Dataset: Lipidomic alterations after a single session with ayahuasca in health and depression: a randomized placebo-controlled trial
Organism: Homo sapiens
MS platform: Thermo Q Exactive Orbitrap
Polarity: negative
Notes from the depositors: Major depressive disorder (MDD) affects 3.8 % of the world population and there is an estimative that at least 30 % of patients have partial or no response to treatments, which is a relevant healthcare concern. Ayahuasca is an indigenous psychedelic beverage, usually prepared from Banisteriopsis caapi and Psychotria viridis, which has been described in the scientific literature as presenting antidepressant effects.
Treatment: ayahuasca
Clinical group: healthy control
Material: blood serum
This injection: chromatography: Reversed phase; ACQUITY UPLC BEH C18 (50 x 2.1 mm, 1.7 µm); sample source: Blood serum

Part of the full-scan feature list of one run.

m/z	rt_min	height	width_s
190.8945	4.07	1.5e5	46
146.9600	4.07	1.2e5	15
140.9726	4.08	1.1e5	19
572.8051	4.08	1.1e5	24
494.8277	4.12	7.5e4	43
188.0353	4.13	1.2e5	172
614.9842	4.13	8.4e4	18
470.8850	4.14	7.5e4	23
600.3306	4.15	1.3e5	7
217.0171	4.17	1.3e5	10
512.8384	4.18	1.1e5	70
257.1031	4.19	7.8e4	31
418.9128	4.20	7.5e4	37
216.9885	4.23	1.1e5	15
332.8838	4.23	8.3e4	60
188.9718	4.23	7.5e4	18
431.2285	4.24	8.1e4	17
148.9701	4.25	2.7e5	208
406.9361	4.25	8.8e4	89
548.2570	4.25	7.5e4	4
217.0860	4.26	1.1e5	4
255.1239	4.28	8.0e4	14
401.2180	4.28	7.7e4	25
140.9725	4.29	1.2e5	15
141.0112	4.30	2.5e5	26
146.9599	4.30	1.2e5	24
125.9002	4.30	1.2e5	5
361.1868	4.31	7.9e4	48
387.2025	4.31	7.8e4	65
130.9922	4.32	1.5e5	112
490.8731	4.32	9.5e4	36
314.8731	4.32	8.6e4	13
253.1444	4.35	8.7e4	59
307.9931	4.36	2.6e5	52
141.0617	4.36	1.2e5	12
318.0366	4.36	9.2e4	26
471.2815	4.37	1.0e5	10
331.2643	4.37	8.9e4	6
213.1135	4.37	8.1e4	33
248.0800	4.40	1.5e5	10
428.9150	4.40	8.4e4	60
229.1079	4.40	8.0e4	56
618.2983	4.40	7.9e4	15
540.3216	4.41	2.5e5	4
439.2377	4.41	2.4e5	5
377.2184	4.41	1.2e5	5
381.0320	4.41	9.9e4	12
419.2834	4.41	9.8e4	4
327.2540	4.41	7.7e4	16
445.2559	4.41	7.7e4	3
452.0720	4.41	7.6e4	14
317.1971	4.42	1.9e5	6
452.2781	4.42	9.0e4	5
472.9169	4.42	8.7e4	7
376.8914	4.42	8.7e4	35
223.7981	4.42	7.6e4	9
111.0200	4.45	7.7e4	47
286.9509	4.45	7.6e4	29
141.0627	4.47	1.1e5	9
217.1081	4.47	7.7e4	50
141.0113	4.48	2.4e5	18
219.9991	4.52	8.0e4	32
300.0803	4.53	1.1e5	7
217.0171	4.53	1.1e5	7
285.2072	4.53	8.4e4	24
146.9600	4.55	1.4e5	11
146.9611	4.55	1.0e5	4
457.9984	4.55	8.0e4	9
371.1704	4.55	7.5e4	35
217.0865	4.57	1.0e5	7
241.1808	4.57	9.3e4	178
141.0124	4.58	1.5e5	5
396.1460	4.58	7.9e4	10
140.9723	4.61	1.2e5	23
343.1762	4.61	9.4e4	50
316.9248	4.63	9.6e4	18
146.9720	4.64	1.5e5	105
217.0190	4.66	8.9e4	4
243.1601	4.67	7.6e4	37
215.1652	4.68	7.8e4	20
358.9460	4.68	7.6e4	12
375.2753	4.69	1.4e5	5
216.9889	4.69	1.2e5	32
564.3436	4.69	1.1e5	7
357.1920	4.69	9.4e4	4
206.9805	4.69	7.8e4	19
286.9509	4.69	7.7e4	16
249.1497	4.69	7.7e4	98
275.0263	4.70	7.9e4	31
146.9600	4.72	1.5e5	9
140.9863	4.72	8.6e4	41
431.2283	4.72	7.9e4	28
225.1133	4.73	8.8e4	67
141.0111	4.77	2.5e5	19
257.1031	4.77	8.5e4	61
307.2642	4.78	2.4e5	6
470.2609	4.78	1.2e5	4
141.0627	4.78	1.0e5	7
127.0764	4.78	9.5e4	55
602.3472	4.78	9.3e4	4
147.9630	4.79	1.8e5	107
146.9599	4.79	1.3e5	18
451.8753	4.79	8.0e4	4
256.9581	4.80	8.9e4	18
149.0094	4.80	7.9e4	13
113.0245	4.80	7.7e4	11
127.9965	4.83	7.7e4	12
225.1134	4.84	8.2e4	20
316.9248	4.85	8.6e4	12
391.3058	4.86	8.2e4	7
157.9942	4.86	8.2e4	12
297.2799	4.88	7.7e4	30
168.0302	4.89	8.9e4	74
375.1661	4.89	8.2e4	28
655.4217	4.90	1.1e5	6
218.9632	4.90	8.8e4	13
817.5801	4.91	2.2e5	32
626.3462	4.91	2.2e5	10
216.9159	4.91	1.1e5	5
908.4083	4.91	1.0e5	4
140.9721	4.93	1.3e5	24
230.0280	4.93	7.8e4	48
407.2650	4.94	7.7e4	31
378.9850	4.95	9.5e4	36
194.9399	4.95	8.5e4	14
259.1188	4.95	7.9e4	12
141.0113	4.96	2.5e5	23
146.9600	4.96	1.4e5	27
217.0886	4.96	1.2e5	25
141.0613	4.96	1.2e5	24
406.9362	5.00	1.0e5	21
251.1482	5.00	8.2e4	54
356.9765	5.00	7.7e4	11
520.2820	5.00	7.5e4	9
217.0127	5.01	2.4e5	7
183.0046	5.01	1.0e5	18
142.9098	5.01	8.3e4	56
818.5848	5.01	7.8e4	22
209.0044	5.02	8.6e4	79
714.4122	5.05	8.5e4	4
457.9986	5.05	7.8e4	17
777.4075	5.06	1.1e5	5
172.1061	5.06	7.7e4	19
217.0138	5.07	2.6e5	8
465.3418	5.07	1.2e5	24
332.8838	5.07	8.0e4	14
552.3306	5.09	9.0e4	11
149.0607	5.10	1.1e5	50
183.0330	5.12	8.1e4	20
165.0408	5.13	9.9e4	41
578.3462	5.15	2.6e5	7
153.0921	5.15	8.0e4	23
231.0872	5.15	7.5e4	11
219.9991	5.16	7.6e4	20
602.3465	5.17	4.7e5	8
375.1848	5.17	3.4e5	6
141.0111	5.17	2.5e5	16
140.9733	5.18	1.3e5	15
217.0126	5.20	2.3e5	10
141.0124	5.21	1.3e5	4
671.2685	5.21	1.2e5	5
375.2934	5.21	8.7e4	55
295.2641	5.21	8.1e4	7
465.2797	5.21	7.7e4	8
375.2752	5.22	1.8e5	7
681.2966	5.22	1.5e5	4
216.9889	5.22	1.3e5	10
698.2863	5.22	1.2e5	5
624.2358	5.22	9.9e4	11
161.0455	5.22	7.8e4	22
361.1869	5.22	7.7e4	17
141.0614	5.25	1.4e5	70
217.0880	5.25	1.4e5	34
457.9985	5.25	9.1e4	13
137.0275	5.26	4.0e5	188
188.9718	5.26	8.0e4	24
412.9505	5.27	8.1e4	7
470.2606	5.28	1.1e5	26
149.0094	5.28	8.8e4	7
146.9601	5.29	1.2e5	13
616.3261	5.29	7.6e4	8
197.9632	5.32	1.8e5	8
375.1848	5.33	4.5e5	7
217.0133	5.34	3.1e5	25
301.1656	5.34	8.7e4	28
300.2626	5.36	7.6e4	89
125.0431	5.36	7.6e4	4
433.3453	5.37	1.3e5	6
548.2584	5.39	1.1e5	52
134.8652	5.41	1.8e5	12
141.0124	5.41	1.8e5	7
204.0264	5.41	9.9e4	41
115.9207	5.42	3.4e5	12
619.2998	5.42	1.7e5	7
382.0127	5.42	1.4e5	23
431.0295	5.42	1.2e5	6
425.0538	5.42	9.0e4	4
100.9337	5.42	8.9e4	6
139.0071	5.42	8.8e4	20
355.0108	5.43	3.7e5	7
